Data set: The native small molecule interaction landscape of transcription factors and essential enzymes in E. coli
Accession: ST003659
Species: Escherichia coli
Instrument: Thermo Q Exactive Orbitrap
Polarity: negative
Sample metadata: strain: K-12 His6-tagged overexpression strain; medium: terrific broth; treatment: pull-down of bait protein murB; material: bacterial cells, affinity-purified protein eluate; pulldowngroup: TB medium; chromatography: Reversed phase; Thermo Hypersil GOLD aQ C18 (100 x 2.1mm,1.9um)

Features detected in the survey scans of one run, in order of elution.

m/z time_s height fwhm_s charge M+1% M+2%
191.111 411 3.3e4 20 - - -
329.124 411 3.0e4 14 - - -
150.008 411 3.0e4 9 - - -
315.108 411 2.9e4 24 - - -
303.108 411 2.9e4 43 - - -
261.819 411 2.6e4 33 - - -
261.222 411 2.2e4 7 - - -
166.039 412 1.3e5 14 - - -
194.071 412 1.2e5 6 - - -
177.040 412 9.5e4 14 - - -
387.311 412 4.1e4 6 - - -
285.207 412 3.3e4 41 - - -
235.097 412 3.2e4 6 - - -
371.280 412 2.6e4 6 - - -
179.055 414 1.1e5 11 - - -
555.260 414 5.1e4 5 - - -
194.988 414 2.6e4 60 - - -
144.054 414 2.3e4 16 - - -
277.144 415 1.3e5 9 - - -
368.976 415 1.3e5 9 - - -
256.819 415 4.3e4 64 - - -
149.951 415 3.4e4 51 - - -
185.111 415 3.3e4 33 - - -
175.075 415 3.1e4 5 - - -
139.002 415 2.7e4 14 - - -
389.181 416 2.9e4 16 - - -
169.069 416 2.5e4 29 - - -
519.272 417 1.1e5 5 - - -
161.099 417 6.1e4 29 - - -
225.185 417 5.1e4 12 - - -
212.165 417 4.8e4 5 - - -
244.997 417 3.8e4 16 - - -
165.055 417 3.1e4 337 - - -
367.285 419 5.5e4 10 - - -
385.296 419 3.9e4 12 - - -
431.228 419 2.9e4 22 - - -
143.914 419 2.8e4 20 - - -
281.143 420 1.3e5 12 - - -
277.180 420 8.6e4 9 - - -
214.071 420 3.0e4 97 - - -
229.127 420 2.8e4 20 - - -
245.139 420 2.3e4 11 - - -
355.285 421 1.2e5 7 - - -
563.298 421 6.5e4 5 - - -
151.057 421 5.1e4 25 - - -
249.149 421 4.5e4 23 - - -
441.322 421 4.1e4 6 - - -
495.441 421 4.0e4 6 - - -
227.055 421 2.9e4 41 - - -
188.092 421 2.4e4 6 - - -
182.081 422 4.2e4 58 - - -
298.246 422 4.1e4 18 - - -
343.158 422 4.0e4 5 - - -
205.126 422 3.6e4 28 - - -
201.039 422 3.5e4 67 - - -
230.945 422 3.3e4 32 - - -
311.113 422 3.0e4 7 - - -
297.098 422 3.0e4 9 - - -
180.066 422 2.8e4 17 - - -
429.212 422 2.7e4 15 - - -
130.991 422 2.5e4 5 - - -
315.108 422 2.4e4 9 - - -
403.197 422 2.4e4 21 - - -
397.762 422 2.4e4 10 - - -
146.992 422 2.3e4 12 - - -
425.327 424 6.2e4 13 - - -
235.133 424 3.1e4 7 - - -
339.290 425 1.3e5 6 - - -
163.075 425 1.2e5 35 - - -
307.140 425 3.6e4 32 - - -
165.058 425 2.9e4 26 - - -
319.140 425 2.7e4 30 - - -
283.137 426 4.1e4 5 - - -
247.082 426 3.6e4 65 - - -
369.191 426 2.9e4 15 - - -
369.301 427 6.8e4 11 - - -
371.316 427 6.6e4 6 - - -
262.818 427 5.6e4 89 - - -
170.118 427 3.2e4 142 - - -
369.155 427 2.7e4 11 - - -
153.018 428 2.9e4 217 - - -
169.848 430 6.3e4 84 - - -
199.115 430 5.5e4 10 - - -
167.033 430 3.5e4 18 - - -
157.032 430 3.2e4 67 - - -
169.069 430 3.2e4 7 - - -
175.115 431 5.6e4 23 - - -
216.087 431 4.5e4 103 - - -
167.850 431 4.3e4 75 - - -
156.012 431 4.2e4 101 - - -
343.230 431 4.0e4 44 - - -
255.160 431 3.1e4 8 - - -
169.122 431 3.0e4 23 - - -
196.061 431 3.0e4 12 - - -
187.133 431 2.9e4 12 - - -
211.060 431 2.7e4 16 - - -
179.055 432 1.1e5 8 - - -
357.174 432 4.4e4 6 - - -
257.212 432 3.9e4 16 - - -
309.153 432 3.3e4 5 - - -
549.283 433 8.8e4 5 - - -
165.055 433 4.6e4 27 - - -
187.115 433 3.2e4 26 - - -
349.186 433 2.7e4 33 - - -
445.258 435 1.2e5 5 - - -
466.247 435 9.8e4 6 - - -
411.037 435 8.5e4 5 - - -
500.198 435 8.2e4 5 - - -
405.065 435 6.5e4 11 - - -
657.210 435 6.3e4 5 - - -
363.078 435 5.4e4 5 - - -
674.421 435 4.7e4 19 - - -
701.414 435 4.4e4 5 - - -
519.272 435 3.7e4 5 - - -
150.055 435 3.3e4 31 - - -
163.087 435 3.3e4 7 - - -
264.820 435 3.2e4 19 - - -
452.232 436 1.2e5 5 - - -
593.309 436 7.2e4 5 - - -
397.077 436 4.7e4 5 - - -
409.332 436 4.4e4 6 - - -
219.142 436 4.1e4 21 - - -
166.993 436 3.3e4 29 - - -
265.036 437 1.0e5 7 - - -
349.130 437 7.6e4 6 - - -
173.099 437 6.7e4 5 - - -
259.819 437 4.4e4 69 - - -
303.018 437 3.8e4 26 - - -
227.004 437 3.0e4 12 - - -
673.419 438 1.1e5 17 - - -
245.030 438 6.2e4 42 - - -
316.779 438 5.5e4 18 - - -
563.298 438 5.4e4 6 - - -
167.037 438 3.9e4 6 - - -
125.899 439 1.3e5 6 - - -
412.176 439 1.3e5 5 - - -
132.899 439 1.2e5 44 - - -
205.086 439 1.1e5 5 - - -
214.858 439 9.4e4 13 - - -
137.891 439 8.5e4 97 - - -
196.902 439 6.6e4 11 - - -
192.910 439 6.3e4 11 - - -
651.350 439 5.3e4 6 - - -
695.377 439 5.0e4 7 - - -
607.325 439 5.0e4 6 - - -
218.852 439 4.6e4 5 - - -
201.039 439 4.3e4 12 - - -
372.808 439 3.4e4 5 - - -
244.997 439 3.1e4 16 - - -
273.883 440 9.0e4 6 - - -
260.818 440 4.5e4 73 - - -
232.924 440 4.0e4 5 - - -
196.894 440 3.2e4 8 - - -
467.373 442 6.4e4 13 - - -
739.402 442 4.2e4 8 - - -
783.428 442 2.8e4 7 - - -
411.093 443 8.1e4 6 - - -
229.965 443 4.2e4 23 - - -
135.080 444 4.6e4 57 - - -
125.899 445 1.1e5 5 - - -
629.390 445 9.6e4 5 - - -
411.347 445 6.5e4 5 - - -
243.018 445 4.9e4 25 - - -
169.016 445 4.8e4 45 - - -
431.228 445 4.7e4 7 - - -
225.149 445 4.4e4 22 - - -
227.055 445 3.7e4 25 - - -
301.238 447 1.1e5 5 - - -
127.896 447 7.1e4 47 - - -
212.834 447 5.4e4 67 - - -
385.186 447 5.0e4 32 - - -
355.176 447 5.0e4 34 - - -
241.976 447 4.7e4 8 - - -
183.138 447 4.7e4 35 - - -
182.045 447 4.2e4 62 - - -
194.988 447 3.7e4 7 - - -
146.986 447 3.6e4 12 - - -
387.165 447 3.4e4 8 - - -
149.096 448 7.3e4 8 - - -
149.955 448 5.9e4 95 - - -
226.071 448 5.8e4 11 - - -
214.832 448 5.7e4 73 - - -
385.223 448 5.3e4 10 - - -
226.006 448 4.2e4 49 - - -
149.951 448 4.1e4 10 - - -
170.118 448 3.9e4 23 - - -
397.186 448 3.9e4 5 - - -
135.065 448 3.8e4 10 - - -
284.974 448 3.4e4 6 - - -
383.170 448 3.2e4 23 - - -
339.290 448 3.0e4 13 - - -
168.019 449 7.7e4 32 - - -
337.184 449 5.3e4 8 - - -
189.131 449 4.9e4 12 - - -
298.247 449 3.8e4 8 - - -
223.133 451 7.8e4 66 - - -
112.039 451 4.5e4 386 - - -
409.165 452 7.8e4 7 - - -
311.974 452 7.3e4 35 - - -
673.358 452 6.3e4 5 - - -
